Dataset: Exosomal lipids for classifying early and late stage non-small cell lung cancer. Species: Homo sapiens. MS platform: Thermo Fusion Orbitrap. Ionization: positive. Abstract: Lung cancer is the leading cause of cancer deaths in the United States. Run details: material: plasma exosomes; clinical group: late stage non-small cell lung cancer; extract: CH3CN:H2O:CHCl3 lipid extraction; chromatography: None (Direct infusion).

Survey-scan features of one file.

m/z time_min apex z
388.254 1.09 6.5e6 1
272.295 1.09 5.3e6 1
316.321 1.09 5.3e6 1
529.462 1.09 3.6e6 1
548.504 1.09 2.7e6 1
304.285 1.09 2.3e6 1
766.531 1.09 2.0e6 1
560.328 1.09 1.6e6 1
516.301 1.09 1.6e6 1
272.258 1.09 1.6e6 1
371.228 1.09 1.4e6 -
433.284 1.09 1.3e6 -
472.275 1.09 1.3e6 -
810.557 1.09 1.2e6 1
850.786 1.09 1.2e6 -
332.316 1.09 1.2e6 -
428.249 1.09 1.1e6 -
300.290 1.09 9.7e5 -
355.368 1.09 8.9e5 1
302.269 1.09 8.2e5 -
473.399 1.09 8.0e5 -
692.406 1.09 6.9e5 -
652.412 1.09 6.6e5 1
565.567 1.09 5.9e5 1
608.609 1.09 5.5e5 1
330.300 1.09 5.2e5 -
580.578 1.09 4.6e5 1
310.310 1.09 4.5e5 -
447.347 1.09 4.4e5 -
321.315 1.09 4.4e5 -
284.258 1.09 4.3e5 -
736.433 1.09 3.6e5 -
626.484 1.09 3.6e5 -
670.510 1.09 3.4e5 -
692.494 1.09 3.2e5 -
312.290 1.09 3.0e5 -
616.463 1.09 2.9e5 -
593.598 1.09 2.7e5 -
604.442 1.09 2.7e5 -
582.458 1.09 2.7e5 -
